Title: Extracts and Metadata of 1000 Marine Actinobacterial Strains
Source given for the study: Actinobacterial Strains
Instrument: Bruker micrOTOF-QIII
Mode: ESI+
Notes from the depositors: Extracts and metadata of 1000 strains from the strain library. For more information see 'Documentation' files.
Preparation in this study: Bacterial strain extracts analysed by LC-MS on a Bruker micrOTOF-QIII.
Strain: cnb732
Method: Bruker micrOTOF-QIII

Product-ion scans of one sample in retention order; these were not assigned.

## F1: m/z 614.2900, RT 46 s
strong (>30%): 496.154 597.250 612.276 414.150 468.166 315.067

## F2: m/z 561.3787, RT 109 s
strong (>30%): 243.136 319.236 201.123
medium (5-30%): 443.251 401.240 320.239 361.246 244.139 202.126 444.253 402.240
weak (<5%): 283.133 144.100 183.109

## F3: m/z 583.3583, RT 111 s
strong (>30%): 483.240 283.130 383.223 484.237
medium (5-30%): 323.207 265.120 465.232 523.317 407.229 581.287 421.238 423.226

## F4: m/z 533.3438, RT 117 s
strong (>30%): 215.103 319.237
medium (5-30%): 201.123 415.220 333.218 320.237 385.224 216.104 283.132 268.142
weak (<5%): 183.117 416.223 401.243

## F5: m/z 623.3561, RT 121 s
strong (>30%): 423.222 523.316 323.208 365.217
medium (5-30%): 579.347 565.326 324.208 424.224 524.315 621.278 605.332 283.130 479.327 580.345

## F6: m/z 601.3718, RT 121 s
strong (>30%): 401.241 201.122
medium (5-30%): 402.244 283.128 243.135 301.145 361.253 383.232
weak (<5%): 202.130 319.238 369.179 183.114 403.244 483.255

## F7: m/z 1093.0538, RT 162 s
strong (>30%): 1081.515 1082.015 428.201 1084.526 1087.008 1085.011 1050.993 1046.492 1082.516 1038.975 1039.480 383.179 995.475 1051.491

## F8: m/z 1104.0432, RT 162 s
strong (>30%): 1096.496 1070.984 1095.511 1097.006 1096.016 1071.489 1097.509 1007.960 1094.507 428.203 1071.981 1089.502 1003.962
medium (5-30%): 1056.973

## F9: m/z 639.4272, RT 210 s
strong (>30%): 553.296

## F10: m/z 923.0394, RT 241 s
strong (>30%): 789.994 677.979 565.962

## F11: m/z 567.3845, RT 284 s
strong (>30%): 277.179 327.162
medium (5-30%): 278.181 226.949 328.169 329.168
weak (<5%): 158.959

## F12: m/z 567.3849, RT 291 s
strong (>30%): 277.180 327.162
medium (5-30%): 278.182 328.166 226.952
weak (<5%): 279.197

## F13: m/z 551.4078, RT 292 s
strong (>30%): 381.263 395.277 349.236 363.250 367.245 382.273 409.298 549.380

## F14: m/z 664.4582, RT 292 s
strong (>30%): 661.445

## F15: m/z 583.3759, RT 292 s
strong (>30%): 581.363 313.182 415.177

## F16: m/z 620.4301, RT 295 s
strong (>30%): 620.412 620.913

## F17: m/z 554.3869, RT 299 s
strong (>30%): 554.370 554.875

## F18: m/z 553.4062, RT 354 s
strong (>30%): 313.183
medium (5-30%): 314.187 315.180
weak (<5%): 263.202 550.630 264.203

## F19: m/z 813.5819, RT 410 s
strong (>30%): 813.556

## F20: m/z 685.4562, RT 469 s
strong (>30%): 685.435
